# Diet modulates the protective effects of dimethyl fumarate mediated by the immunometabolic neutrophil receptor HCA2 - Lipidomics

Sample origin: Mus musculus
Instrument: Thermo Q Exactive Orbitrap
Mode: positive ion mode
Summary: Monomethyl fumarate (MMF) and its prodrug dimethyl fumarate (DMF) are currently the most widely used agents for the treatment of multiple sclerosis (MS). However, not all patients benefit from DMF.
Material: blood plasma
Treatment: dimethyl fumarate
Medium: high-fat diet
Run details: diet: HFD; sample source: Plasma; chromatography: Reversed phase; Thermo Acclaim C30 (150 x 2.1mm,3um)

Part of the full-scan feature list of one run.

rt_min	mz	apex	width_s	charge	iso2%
21.23	2716.3307	1.9e6	14	-	-
21.27	864.8003	1.1e7	17	1	-
21.27	259.2417	8.5e6	11	-	-
21.27	257.2260	8.0e6	14	1	-
21.27	340.7967	7.5e6	11	2	-
21.27	313.2884	7.1e6	11	1	-
21.27	273.2573	6.8e6	14	1	-
21.27	341.0472	6.7e6	11	-	-
21.27	299.2730	4.7e6	11	-	-
21.27	838.7827	3.1e6	33	1	-
21.27	285.2573	3.0e6	14	-	-
21.27	327.3039	2.9e6	14	-	-
21.27	301.2884	2.2e6	11	-	-
21.27	896.7721	1.6e6	33	-	-
21.27	255.2100	1.4e6	22	-	-
21.32	2040.7391	9.8e6	14	1	-
21.32	1351.2052	8.6e6	11	1	-
21.32	860.8065	8.1e6	11	1	-
21.32	561.5234	4.5e6	19	-	-
21.32	1007.8830	2.8e6	27	-	-
21.32	711.5478	1.6e6	14	-	-
21.37	631.5660	1.1e7	14	1	-
21.37	699.6075	1.0e7	16	-	-
21.37	942.8496	8.4e6	11	-	-
21.41	982.8775	1.1e7	11	1	-
21.41	1327.2016	8.4e6	8	-	-
21.41	305.2470	7.7e6	11	-	-
21.41	962.8211	3.3e6	16	-	-
21.41	678.6193	1.9e6	11	-	-
21.41	663.4544	1.4e6	71	-	-
21.46	1345.1620	8.0e6	14	-	-
21.46	1987.7825	6.1e6	8	1	-
21.46	1268.1292	4.8e6	8	1	-
21.46	1247.1505	3.9e6	11	-	-
21.46	1994.7488	3.7e6	16	-	-
21.46	731.6516	1.6e6	25	-	-
21.50	666.6778	9.8e6	11	-	-
21.50	1314.9954	4.2e6	11	-	-
21.50	2015.8091	3.9e6	14	1	-
21.50	386.3774	2.0e6	14	-	-
21.55	2612.3717	9.1e6	11	1	-
21.55	892.8321	7.0e6	14	1	-
21.55	328.7966	6.1e6	11	2	-
21.55	369.3826	5.4e6	14	-	-
21.55	329.0472	5.2e6	11	-	-
21.55	720.6552	4.3e6	16	-	-
21.55	261.2571	2.0e6	27	-	-
21.55	647.5757	1.8e6	11	-	-
21.55	369.3961	1.7e6	24	-	-
21.55	271.2416	1.5e6	24	-	-
21.55	260.2449	1.3e6	27	-	-
21.59	944.8633	1.1e7	14	1	-
21.59	918.8476	8.4e6	16	1	-
21.59	724.6065	4.9e6	22	-	-
21.59	2618.3335	4.4e6	14	1	69
21.59	563.5397	4.1e6	16	1	-
21.59	938.8545	3.7e6	14	1	-
21.59	912.8404	2.9e6	25	1	-
21.59	866.8165	2.5e6	16	-	-
21.59	1372.1919	2.2e6	14	-	-
21.64	591.5711	1.2e7	11	-	-
21.64	698.5918	1.1e7	19	-	-
21.64	1977.8011	8.1e6	16	1	109
21.64	893.7934	8.0e6	11	1	-
21.64	1952.7887	7.3e6	11	1	48
21.64	1355.2337	6.5e6	14	1	-
21.64	940.8691	6.2e6	20	1	-
21.64	836.8054	5.2e6	16	1	-
21.64	537.5240	4.8e6	11	-	-
21.64	1031.9510	4.4e6	8	-	-
21.64	1995.7547	4.1e6	16	1	-
21.64	871.8088	3.7e6	16	-	-
21.64	841.7604	2.1e6	19	-	-
21.64	898.7857	2.0e6	28	-	-
21.64	856.8117	1.5e6	11	-	-
21.64	687.5463	7.7e5	11	-	-
21.68	911.8034	1.2e7	20	1	-
21.68	685.5890	1.1e7	11	1	-
21.68	1335.1757	1.1e7	11	1	-
21.68	867.7781	1.0e7	11	1	-
21.68	970.8794	8.8e6	14	1	-
21.68	651.6071	7.1e6	23	1	14
21.68	1309.1645	6.5e6	11	-	-
21.68	919.8090	4.6e6	14	-	-
21.68	575.5033	4.4e6	14	-	-
21.68	633.5817	4.0e6	11	-	-
21.68	1008.8962	3.7e6	11	1	-
21.68	654.6188	3.7e6	11	-	-
21.68	1927.7820	2.5e6	11	-	-
21.68	818.7958	9.8e5	11	-	-
21.73	1348.1840	9.8e6	11	1	72
21.73	1371.2628	6.8e6	14	1	-
21.73	1998.7771	4.0e6	11	-	-
21.73	659.5976	3.9e6	12	1	-
21.73	1311.1769	3.6e6	17	-	-
21.73	607.5659	3.4e6	12	-	-
21.73	1993.8281	2.8e6	17	-	-
21.73	661.6131	2.5e6	22	-	-
21.73	1045.9669	2.2e6	12	-	-
21.73	945.8234	1.8e6	17	-	-
21.73	943.8094	1.1e6	11	1	-
21.73	1082.9666	9.1e5	12	-	-
21.78	989.8501	6.2e6	12	-	-
21.78	1359.2581	3.9e6	12	1	-
21.78	858.8275	2.3e6	12	1	-
21.78	1942.8022	2.0e6	22	-	-
21.78	663.6082	9.4e5	17	-	-
21.83	1316.2958	1.0e7	9	1	-
21.83	946.8788	6.6e6	20	1	-
21.83	920.8618	5.0e6	14	1	-
21.83	643.6014	3.3e6	9	-	-
21.83	832.8115	2.9e6	11	-	-
21.83	966.8862	2.8e6	23	1	-
21.83	1968.8204	2.6e6	12	-	-
21.83	947.8392	1.4e6	26	-	-
21.88	674.6707	1.0e7	11	-	-
21.88	942.8838	7.1e6	23	1	-
21.88	287.2727	5.9e6	14	1	-
21.88	592.5737	5.7e6	11	-	-
21.88	972.8946	5.6e6	14	1	-
21.88	869.7925	4.1e6	14	1	-
21.88	894.8465	2.0e6	12	-	-
21.88	679.6258	1.8e6	11	-	-
21.88	977.8474	6.4e5	11	-	-
21.92	617.5861	1.1e7	14	1	-
21.92	1299.2547	1.0e7	11	-	-
21.92	895.8084	9.6e6	14	1	-
21.92	1959.9205	9.0e6	8	-	-
21.92	921.8240	5.4e6	14	1	-
21.92	737.6946	4.6e6	11	1	-
21.92	899.8418	3.3e6	17	1	-
21.92	1963.8627	2.9e6	11	-	-
21.92	839.8244	2.6e6	8	-	-
21.92	873.8267	2.3e6	14	1	-
21.92	998.9107	1.8e6	17	1	-
21.92	386.3771	1.5e6	11	-	-
21.97	993.9376	8.2e6	11	1	-
21.97	1929.7955	7.9e6	11	1	-
21.97	647.5735	7.0e6	14	1	-
21.97	746.6804	6.8e6	11	1	-
21.97	1341.2919	4.5e6	17	1	-
21.97	939.8352	4.0e6	11	-	-
21.97	968.8447	1.8e6	14	1	-
21.97	846.8270	1.6e6	11	-	-
21.97	872.8434	8.2e5	11	-	-
21.97	383.3318	5.1e5	96	-	-
22.01	383.3665	1.1e7	11	-	-
22.01	908.8643	9.9e6	11	1	19
22.01	1906.8067	7.4e6	8	1	-
22.01	965.8513	6.9e6	14	1	16
22.01	991.8663	5.1e6	14	1	-
22.01	682.6435	4.6e6	31	1	-
22.01	1936.7654	4.0e6	11	1	97
22.01	1960.8423	2.8e6	8	-	-
22.01	878.8539	2.3e6	8	-	-
22.01	1290.2075	2.2e6	8	-	-
22.01	1338.2034	2.1e6	11	-	-
22.01	1962.7836	1.9e6	8	1	-
22.01	1033.9671	1.8e6	11	1	-
22.01	930.8852	1.6e6	11	1	-
22.01	687.6042	1.5e6	11	-	-
22.01	688.6047	1.3e6	11	-	-
22.01	1340.2168	1.2e6	17	-	-
22.01	1916.7920	1.1e6	23	-	-
22.01	689.6446	8.9e5	23	-	-
22.01	1081.9607	5.6e5	14	-	-
22.06	1312.1897	4.7e6	14	1	51
22.06	1911.7600	4.3e6	11	-	-
22.06	1012.9269	3.9e6	17	1	-
22.06	1286.1760	3.9e6	14	1	54
22.06	968.9003	2.9e6	23	1	-
22.06	1952.7847	2.5e6	9	-	-
22.06	904.8702	2.3e6	11	1	-
22.06	1314.2784	2.0e6	11	1	-
22.06	886.8604	1.8e6	12	1	-
22.06	1266.2017	1.6e6	17	-	-
22.06	1977.7908	1.5e6	9	-	-
22.06	1927.7752	1.3e6	12	1	-
22.06	579.5709	1.3e6	26	-	-
22.06	1965.7957	1.1e6	12	1	-
22.06	1296.1621	1.0e6	12	-	-
22.06	1986.8606	7.8e5	12	-	-
22.06	1954.7930	7.6e5	12	-	-
22.06	1361.2765	6.8e5	14	-	-
22.11	970.9164	5.6e6	14	1	-
22.11	948.8957	5.3e6	12	1	-
22.11	645.6185	4.6e6	17	1	-
22.11	974.9116	4.5e6	14	1	-
22.11	860.8441	3.0e6	12	1	-
22.11	397.3827	2.9e6	14	-	-
22.11	834.8283	2.2e6	12	-	-
22.11	922.8801	2.2e6	14	1	-
22.11	995.9222	1.3e6	12	-	-
22.11	839.7840	8.6e5	9	-	-
22.11	1322.1743	7.3e5	14	1	-
22.16	949.8575	7.2e6	14	1	-
22.16	1000.9271	2.8e6	14	1	-
22.16	901.8599	1.9e6	22	1	-
22.16	975.8717	1.7e6	14	1	-
22.16	927.8758	1.6e6	12	1	-
